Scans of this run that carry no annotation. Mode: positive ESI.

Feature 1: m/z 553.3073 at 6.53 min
473.344 (100), 474.349 (25), 551.343 (15), 371.224 (13), 537.342 (9), 475.357 (8), 539.431 (6), 550.312 (5), 319.191 (5), 551.422 (5)

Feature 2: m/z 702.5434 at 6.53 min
702.537 (100), 685.505 (28), 503.299 (10), 686.503 (10), 403.167 (7), 223.126 (6), 697.440 (6), 167.140 (6), 222.138 (6), 284.260 (6)

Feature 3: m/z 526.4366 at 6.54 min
509.403 (100), 526.429 (83), 327.200 (34), 510.404 (31), 133.085 (18), 177.116 (17), 271.267 (16), 221.141 (14), 511.424 (9), 421.348 (8)

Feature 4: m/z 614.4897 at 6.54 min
614.485 (100), 597.458 (36), 133.086 (14), 598.458 (13), 533.348 (10), 415.250 (9), 181.038 (8), 221.131 (7), 371.229 (7), 599.467 (6)

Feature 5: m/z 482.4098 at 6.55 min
465.376 (100), 482.406 (56), 466.382 (34), 283.174 (31), 133.085 (28), 177.111 (24), 284.175 (14), 271.256 (13), 117.092 (12), 315.288 (12)

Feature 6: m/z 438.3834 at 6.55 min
421.352 (100), 239.147 (66), 422.352 (27), 133.087 (27), 436.301 (21), 423.359 (15), 127.153 (15), 177.110 (12), 438.382 (12), 240.152 (12)

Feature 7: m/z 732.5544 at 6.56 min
732.545 (100), 715.524 (25), 729.549 (13), 265.164 (11), 716.513 (11), 117.091 (8), 177.109 (8), 393.928 (7), 133.086 (7), 717.502 (7)

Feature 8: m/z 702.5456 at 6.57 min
605.426 (100), 685.506 (76), 686.521 (67), 606.419 (59), 133.084 (42), 221.136 (40), 315.288 (37), 168.108 (36), 645.504 (35), 354.209 (34)

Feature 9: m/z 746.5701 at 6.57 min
483.364 (100), 649.456 (69), 484.364 (64), 309.197 (60), 729.535 (57), 730.544 (50), 547.335 (42), 663.338 (42), 144.081 (35), 311.295 (33)

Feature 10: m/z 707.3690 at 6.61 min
707.363 (100), 587.408 (27), 606.425 (20), 607.428 (16), 703.537 (15), 705.468 (12), 177.115 (11), 628.476 (10), 704.544 (10), 605.424 (8)

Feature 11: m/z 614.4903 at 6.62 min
614.484 (100), 597.459 (35), 598.461 (18), 173.153 (12), 221.136 (10), 315.286 (7), 415.256 (7), 133.087 (6), 309.190 (5), 177.113 (5)

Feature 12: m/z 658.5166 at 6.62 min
658.508 (100), 641.486 (26), 642.494 (16), 271.261 (9), 177.113 (6), 315.283 (6), 459.285 (5), 561.398 (5), 307.191 (4), 267.110 (4)

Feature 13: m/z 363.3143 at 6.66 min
195.122 (100), 133.085 (88), 177.113 (51), 107.069 (34), 151.097 (26), 363.310 (25), 105.036 (24), 127.152 (24), 213.221 (23), 190.050 (21)

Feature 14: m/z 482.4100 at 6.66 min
465.377 (100), 283.173 (40), 466.381 (33), 271.262 (18), 315.287 (18), 177.111 (15), 221.138 (12), 133.085 (10), 117.093 (7), 316.289 (5)

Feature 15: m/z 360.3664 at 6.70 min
360.363 (100), 163.075 (33), 105.033 (17), 91.055 (13), 79.960 (8), 107.041 (8), 183.012 (7), 235.007 (7), 217.141 (7), 284.868 (6)

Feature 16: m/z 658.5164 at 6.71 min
658.511 (100), 641.485 (29), 315.286 (9), 642.486 (9), 133.089 (8), 459.277 (7), 355.277 (6), 134.089 (5), 221.144 (4), 178.110 (4)

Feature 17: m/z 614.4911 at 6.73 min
614.484 (100), 597.456 (25), 598.459 (15), 177.115 (13), 415.252 (8), 221.139 (5), 265.169 (4), 416.256 (4), 271.263 (4), 309.190 (3)

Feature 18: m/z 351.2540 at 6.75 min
351.251 (100), 151.096 (10), 348.742 (10), 133.087 (3), 183.211 (3), 200.121 (2), 349.748 (2), 123.119 (2), 141.163 (2), 331.300 (2)

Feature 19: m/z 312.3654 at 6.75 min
312.363 (100), 121.100 (5), 237.225 (3), 137.131 (2), 219.207 (2), 248.124 (2), 296.224 (2), 109.104 (2), 212.183 (2), 91.057 (2)

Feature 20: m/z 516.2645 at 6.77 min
177.091 (100), 105.034 (25), 377.198 (18), 513.355 (13), 178.096 (13), 378.191 (8), 123.044 (5), 350.246 (4), 514.362 (4), 379.207 (4)

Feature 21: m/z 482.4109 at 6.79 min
465.378 (100), 283.176 (54), 482.407 (24), 466.384 (17), 133.084 (15), 183.210 (9), 241.217 (9), 177.111 (8), 480.399 (7), 271.264 (7)

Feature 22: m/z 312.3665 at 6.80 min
312.362 (100), 297.244 (1), 135.044 (1), 149.060 (1), 203.105 (1), 165.129 (1), 310.279 (1), 141.069 (1), 115.056 (1), 198.031 (1)

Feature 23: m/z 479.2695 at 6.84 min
399.307 (100), 465.377 (70), 283.174 (61), 400.315 (22), 133.087 (22), 205.196 (17), 284.174 (14), 241.218 (13), 401.311 (12), 223.209 (10)

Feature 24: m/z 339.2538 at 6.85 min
339.250 (100), 337.105 (73), 217.030 (22), 336.755 (19), 279.162 (15), 199.028 (12), 111.115 (11), 337.272 (9), 124.988 (8), 213.175 (8)

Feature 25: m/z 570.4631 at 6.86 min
570.456 (100), 553.431 (65), 371.228 (59), 554.435 (19), 133.085 (18), 372.232 (16), 177.111 (13), 183.213 (13), 221.137 (10), 555.439 (10)

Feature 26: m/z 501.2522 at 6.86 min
95.086 (100), 499.321 (100), 498.354 (97), 142.936 (89), 499.372 (80), 482.395 (74), 271.193 (69), 279.153 (69), 315.178 (69), 145.100 (66)

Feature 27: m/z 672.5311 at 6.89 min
672.525 (100), 173.152 (27), 655.495 (19), 231.196 (19), 656.495 (14), 174.157 (13), 115.111 (10), 289.233 (9), 576.404 (8), 233.172 (7)

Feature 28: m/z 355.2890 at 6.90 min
337.276 (100), 263.235 (73), 245.226 (71), 95.088 (49), 332.222 (45), 175.149 (32), 163.147 (30), 135.117 (25), 105.072 (23), 218.209 (23)

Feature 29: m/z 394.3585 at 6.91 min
195.123 (100), 377.329 (68), 378.326 (28), 196.125 (17), 177.110 (17), 133.086 (16), 151.096 (16), 157.102 (9), 113.106 (9), 160.126 (8)

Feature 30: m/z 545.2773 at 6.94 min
545.272 (100), 335.188 (7), 397.294 (5), 273.179 (4), 227.128 (3), 329.206 (3), 509.383 (3), 543.326 (3), 195.060 (3), 317.173 (3)

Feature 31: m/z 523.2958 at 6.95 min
443.332 (100), 444.341 (25), 509.400 (18), 521.220 (18), 327.198 (14), 133.101 (11), 209.147 (10), 143.108 (9), 520.318 (9), 177.110 (9)

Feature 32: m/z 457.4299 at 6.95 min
211.206 (100), 229.216 (81), 247.226 (37), 230.218 (25), 137.131 (18), 455.309 (16), 212.207 (15), 353.356 (14), 123.117 (9), 231.224 (9)

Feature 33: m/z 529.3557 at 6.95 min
397.271 (100), 509.402 (53), 327.198 (49), 510.416 (48), 398.277 (46), 313.216 (42), 526.279 (34), 229.156 (33), 315.296 (27), 479.391 (27)

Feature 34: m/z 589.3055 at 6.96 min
589.299 (100), 569.372 (34), 551.368 (22), 546.357 (19), 282.129 (12), 239.086 (9), 142.938 (8), 587.379 (8), 380.308 (7), 510.430 (6)

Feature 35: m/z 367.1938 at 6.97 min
365.136 (100), 365.267 (72), 305.143 (35), 303.146 (34), 339.168 (34), 285.136 (21), 321.157 (19), 223.128 (17), 287.127 (16), 174.990 (14)

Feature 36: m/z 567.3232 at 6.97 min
487.359 (100), 488.364 (30), 553.434 (12), 565.372 (8), 211.206 (7), 282.123 (7), 489.367 (7), 546.361 (7), 299.252 (6), 271.264 (5)

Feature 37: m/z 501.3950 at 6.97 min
273.179 (100), 274.180 (21), 498.362 (15), 213.137 (15), 427.294 (12), 499.380 (12), 421.349 (11), 275.183 (9), 229.089 (9), 469.173 (9)

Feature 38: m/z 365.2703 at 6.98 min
365.266 (100), 303.142 (12), 251.047 (9), 151.096 (7), 201.150 (7), 328.250 (6), 285.131 (6), 135.115 (5), 321.155 (5), 339.165 (5)

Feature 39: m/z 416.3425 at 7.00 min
188.129 (100), 206.138 (43), 416.338 (32), 397.305 (9), 167.140 (8), 199.138 (7), 285.244 (7), 311.207 (7), 395.339 (7), 189.132 (7)

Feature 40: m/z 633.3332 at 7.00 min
633.325 (100), 513.369 (17), 514.384 (17), 630.240 (14), 631.418 (12), 165.129 (7), 195.060 (7), 142.938 (6), 287.150 (6), 529.353 (6)

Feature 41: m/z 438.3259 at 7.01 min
421.351 (100), 239.149 (48), 438.321 (37), 422.352 (28), 133.085 (15), 271.267 (13), 134.090 (12), 377.340 (11), 240.147 (11), 272.263 (10)

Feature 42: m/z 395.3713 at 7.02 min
395.367 (100), 377.326 (54), 195.123 (38), 378.328 (24), 133.102 (17), 145.104 (11), 196.127 (9), 255.208 (9), 117.071 (9), 275.272 (9)

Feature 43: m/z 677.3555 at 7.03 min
677.356 (100), 557.397 (50), 367.178 (14), 239.087 (13), 283.111 (11), 675.478 (11), 659.470 (10), 240.086 (9), 295.225 (9), 222.144 (9)

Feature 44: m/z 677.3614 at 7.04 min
677.352 (100), 557.402 (17), 675.465 (11), 576.427 (10), 421.295 (9), 239.087 (8), 558.412 (8), 245.160 (7), 287.139 (7), 559.439 (7)

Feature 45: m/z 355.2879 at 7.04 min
245.227 (100), 263.236 (58), 264.241 (31), 127.107 (29), 109.100 (26), 123.122 (26), 135.115 (26), 107.084 (25), 179.177 (25), 235.089 (24)

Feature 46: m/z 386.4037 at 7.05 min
368.389 (100), 386.399 (85), 369.390 (16), 324.359 (8), 273.028 (7), 237.090 (5), 259.154 (5), 372.305 (5), 351.222 (5), 384.433 (5)

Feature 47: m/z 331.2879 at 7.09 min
313.274 (100), 149.059 (51), 239.237 (50), 257.249 (34), 109.100 (29), 240.236 (24), 95.086 (20), 123.118 (19), 314.274 (17), 111.114 (15)

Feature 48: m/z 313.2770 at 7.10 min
313.273 (100), 311.161 (61), 135.044 (39), 105.038 (35), 149.061 (35), 257.248 (34), 311.192 (31), 161.095 (25), 212.919 (23), 123.114 (20)

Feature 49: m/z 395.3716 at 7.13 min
395.367 (100), 145.100 (13), 159.116 (11), 147.115 (11), 133.100 (8), 255.211 (6), 105.070 (6), 131.088 (5), 173.132 (5), 91.054 (5)

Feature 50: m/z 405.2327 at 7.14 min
325.272 (100), 326.273 (16), 403.278 (13), 263.206 (8), 149.022 (7), 337.102 (7), 171.052 (7), 172.093 (7), 360.217 (7), 203.071 (6)

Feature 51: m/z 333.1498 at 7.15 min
333.147 (100), 149.058 (67), 311.189 (15), 329.195 (14), 159.112 (13), 187.158 (10), 331.230 (9), 123.117 (9), 173.124 (9), 148.116 (8)

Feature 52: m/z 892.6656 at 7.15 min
892.659 (100), 875.631 (21), 385.133 (12), 285.284 (11), 890.514 (9), 361.290 (7), 400.402 (7), 403.160 (6), 421.328 (6), 177.095 (6)

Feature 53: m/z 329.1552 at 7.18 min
313.274 (100), 239.236 (70), 314.279 (23), 149.059 (21), 123.118 (17), 257.247 (15), 109.101 (14), 240.237 (14), 125.130 (11), 313.206 (11)

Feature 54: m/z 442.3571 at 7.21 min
188.128 (100), 206.140 (37), 189.134 (20), 439.311 (11), 312.290 (10), 313.291 (9), 257.215 (9), 425.341 (8), 192.185 (7), 397.194 (7)

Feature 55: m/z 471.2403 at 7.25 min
471.236 (100), 411.322 (13), 245.136 (8), 412.321 (7), 173.134 (6), 147.116 (6), 139.106 (6), 145.107 (6), 191.181 (6), 189.092 (5)

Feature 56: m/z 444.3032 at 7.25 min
347.317 (100), 151.096 (29), 348.322 (20), 441.308 (7), 319.707 (7), 206.135 (6), 442.328 (6), 209.144 (5), 429.290 (5), 188.134 (5)

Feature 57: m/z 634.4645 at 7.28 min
634.461 (100), 177.111 (42), 133.088 (40), 550.368 (24), 243.157 (23), 221.140 (18), 305.885 (18), 145.095 (17), 193.113 (17), 347.691 (17)

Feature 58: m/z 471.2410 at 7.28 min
471.235 (100), 121.102 (2), 364.684 (2), 97.099 (2), 189.086 (2), 368.284 (2), 101.057 (2), 277.157 (2), 98.072 (2), 469.438 (2)

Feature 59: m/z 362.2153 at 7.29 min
250.087 (100), 232.076 (76), 203.074 (35), 204.081 (31), 177.070 (25), 163.074 (21), 251.091 (19), 233.078 (15), 176.063 (11), 105.033 (11)

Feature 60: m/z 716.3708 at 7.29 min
177.090 (100), 377.196 (70), 716.362 (54), 123.044 (29), 105.034 (29), 577.299 (21), 378.198 (20), 355.262 (19), 178.094 (18), 111.043 (14)

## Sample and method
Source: Homo sapiens
MS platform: maXis
Material: skin swab
Title: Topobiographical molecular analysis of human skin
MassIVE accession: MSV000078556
